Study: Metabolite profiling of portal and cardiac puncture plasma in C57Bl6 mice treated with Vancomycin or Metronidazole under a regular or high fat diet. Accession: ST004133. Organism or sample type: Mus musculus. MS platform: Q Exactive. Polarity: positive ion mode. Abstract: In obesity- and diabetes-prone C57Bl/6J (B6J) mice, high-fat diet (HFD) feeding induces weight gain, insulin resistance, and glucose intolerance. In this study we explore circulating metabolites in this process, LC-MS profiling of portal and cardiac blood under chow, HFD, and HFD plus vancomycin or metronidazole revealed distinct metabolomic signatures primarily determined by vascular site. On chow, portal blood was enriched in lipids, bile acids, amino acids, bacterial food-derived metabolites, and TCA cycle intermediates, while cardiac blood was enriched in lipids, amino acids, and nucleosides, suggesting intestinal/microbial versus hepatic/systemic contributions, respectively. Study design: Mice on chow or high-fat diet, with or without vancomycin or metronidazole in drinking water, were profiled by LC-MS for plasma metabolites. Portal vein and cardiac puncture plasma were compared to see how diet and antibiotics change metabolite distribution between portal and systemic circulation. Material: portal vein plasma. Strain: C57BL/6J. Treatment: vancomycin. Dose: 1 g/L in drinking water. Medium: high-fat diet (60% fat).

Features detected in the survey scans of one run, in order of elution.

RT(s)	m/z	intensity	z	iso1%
219	231.071	6.1e5	1	8
219	254.100	2.7e5	-	-
219	121.067	1.9e5	-	-
219	157.071	1.7e5	-	-
220	115.050	6.1e5	-	-
220	129.065	1.1e6	-	-
220	130.049	9.2e5	-	-
220	240.034	8.9e5	-	-
221	744.153	2.6e5	1	40
221	123.050	2.5e5	-	-
222	216.122	2.5e5	-	-
222	247.091	1.1e6	-	-
222	176.037	8.8e5	-	-
222	728.138	1.8e5	-	-
223	115.050	6.5e5	-	-
223	134.026	2.6e5	-	-
223	226.142	2.3e5	-	-
223	726.141	4.9e5	1	45
223	135.101	2.6e5	-	-
224	147.076	1.5e6	1	6
224	124.052	3.4e5	-	-
224	129.065	1.4e6	-	-
224	193.087	3.3e5	-	-
224	158.080	2.0e5	-	-
224	115.050	6.0e5	-	-
224	210.113	4.3e5	1	8
225	96.044	1.8e5	-	-
225	123.050	2.7e5	-	-
226	250.986	2.9e5	-	-
226	185.127	3.1e5	-	-
226	313.089	2.1e5	-	-
226	130.049	1.5e6	1	6
226	314.085	4.0e5	-	-
226	123.050	2.8e5	-	-
226	742.136	2.2e5	1	50
226	275.104	2.1e5	-	-
226	263.104	2.0e5	-	-
226	330.134	1.6e5	-	-
227	129.065	1.2e6	1	7
228	393.163	1.8e5	-	-
228	199.107	2.8e5	-	-
228	132.065	2.0e5	-	-
228	248.111	1.7e5	-	-
228	682.157	1.6e5	-	-
229	214.084	1.7e5	-	-
229	89.059	2.2e5	-	-
230	209.137	8.0e5	-	-
230	162.075	2.1e5	-	-
230	131.533	2.0e5	-	-
231	152.099	2.1e5	-	-
231	168.122	6.8e5	1	8
233	162.054	2.7e5	-	-
233	133.085	2.5e5	-	-
233	614.479	1.6e5	-	-
234	347.121	1.8e5	-	-
234	230.101	4.1e5	1	13
234	731.174	2.0e5	1	46
234	212.091	1.7e5	-	-
236	86.060	7.1e5	1	4
239	480.275	5.0e5	-	-
239	755.553	2.0e5	-	-
240	498.285	4.9e5	-	-
240	139.049	1.2e6	1	7
241	247.073	1.9e5	-	-
241	267.178	4.9e5	-	-
242	250.092	4.6e5	1	13
242	448.334	1.8e5	-	-
242	121.039	5.0e5	-	-
243	664.192	2.4e5	1	36
243	284.205	2.2e5	-	-
243	717.194	1.9e5	-	-
246	107.052	2.3e5	-	-
246	202.106	1.6e5	-	-
246	183.075	3.6e5	-	-
246	133.054	3.1e5	-	-
246	342.246	2.2e5	-	-
247	189.061	4.1e5	-	-
247	654.125	1.8e5	1	47
247	130.049	1.0e6	1	7
247	188.073	3.9e5	-	-
247	86.096	2.1e5	-	-
247	116.053	1.5e6	1	14
247	194.047	9.4e5	1	11
247	669.175	8.5e5	1	41
247	190.106	5.6e5	1	11
247	214.179	4.7e5	1	17
247	679.120	2.1e5	-	-
247	172.096	1.8e5	-	-
248	667.135	3.5e5	-	-
248	745.190	2.4e5	1	50
248	178.052	2.1e5	-	-
248	664.156	5.9e5	1	44
248	715.117	2.8e5	1	59
248	232.189	2.7e5	-	-
248	225.158	2.6e5	-	-
248	116.046	2.5e5	-	-
248	616.171	9.7e5	1	48
248	717.158	8.1e5	1	44
248	178.118	4.2e5	-	-
248	476.838	9.4e5	-	-
